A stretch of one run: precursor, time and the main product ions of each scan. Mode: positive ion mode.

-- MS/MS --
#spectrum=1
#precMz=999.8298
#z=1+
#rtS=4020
# mz;Relative [%]
408.4454;8
606.7615;7
882.9240;14
886.0955;8
940.3159;12
942.1025;14
981.4022;26
982.1882;100
983.0760;10
984.0695;10

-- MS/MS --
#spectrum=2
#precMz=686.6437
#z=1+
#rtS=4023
# mz;Relative [%]
429.2413;12
430.2468;18
431.2674;43
523.7133;9
628.7966;13
650.9485;7
651.8589;35
667.9172;28
668.9240;100
669.8435;83

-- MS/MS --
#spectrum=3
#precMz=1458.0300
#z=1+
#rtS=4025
# mz;Relative [%]
852.7358;100
853.8893;62
854.8049;37
879.9418;37
880.7832;66
881.8210;60
882.9045;75
1204.2751;38
1217.0822;41
1398.0964;53

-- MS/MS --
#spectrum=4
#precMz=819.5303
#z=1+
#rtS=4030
# mz;Relative [%]
184.1820;12
322.2003;13
446.5308;3
463.0341;10
463.6600;100
634.8092;20
721.9319;3
800.9537;12
801.9805;25
802.7206;17

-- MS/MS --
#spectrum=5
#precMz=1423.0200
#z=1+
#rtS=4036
# mz;Relative [%]
574.7421;25
575.7100;43
576.7742;28
821.7186;20
822.8005;25
847.7866;68
848.7397;100
849.7744;64
850.8059;62
876.7545;24

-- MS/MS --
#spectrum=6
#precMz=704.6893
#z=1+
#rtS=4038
# mz;Relative [%]
184.1110;9
364.4273;3
365.4094;5
366.4080;2
668.9277;3
686.0432;8
686.9151;100
687.8674;5

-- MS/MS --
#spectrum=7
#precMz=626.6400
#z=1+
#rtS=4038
# mz;Relative [%]
283.2826;7
300.2897;5
301.2934;8
353.3966;4
368.3889;42
369.3920;100
370.3952;69
590.6125;6
607.6622;5
608.6226;20

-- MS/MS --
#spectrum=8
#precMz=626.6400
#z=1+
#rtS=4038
# mz;Relative [%]
607.9095;70
608.8371;100
609.6520;7

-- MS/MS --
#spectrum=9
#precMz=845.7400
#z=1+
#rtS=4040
# mz;Relative [%]
184.1245;100
185.0790;6
186.0286;3
589.7487;3
660.1312;5
660.8149;28
704.9595;12
827.9923;25

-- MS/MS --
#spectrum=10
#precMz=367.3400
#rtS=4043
# mz;Relative [%]
105.1376;17
109.1380;12
133.1199;40
145.1614;91
147.1383;88
159.2075;100
161.2061;35
199.2439;27
201.2543;41
349.4294;20

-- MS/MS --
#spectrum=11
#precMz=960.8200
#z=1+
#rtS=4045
# mz;Relative [%]
577.7216;38
603.7511;18
605.7476;17
643.7392;20
898.0240;11
908.0673;26
910.0873;100
926.0952;88
943.2014;71
944.1139;73

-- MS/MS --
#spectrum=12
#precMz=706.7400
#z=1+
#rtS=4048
# mz;Relative [%]
95.0858;4
109.1011;4
123.1168;3
135.1169;3
147.1166;4
149.1323;4
161.1323;5
184.0732;100
369.3515;13
706.7436;10

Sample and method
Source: Homo sapiens
Instrument: LTQ Orbitrap Velos
Preparation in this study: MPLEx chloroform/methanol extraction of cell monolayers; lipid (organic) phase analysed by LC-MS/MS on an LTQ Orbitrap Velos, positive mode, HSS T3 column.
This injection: method: lipidomics LC-MS/MS positive mode, HSS T3 column, LTQ Orbitrap Velos; time: 0 h; material: primary human airway epithelial cells; treatment: icMERS-CoV infection
Dataset: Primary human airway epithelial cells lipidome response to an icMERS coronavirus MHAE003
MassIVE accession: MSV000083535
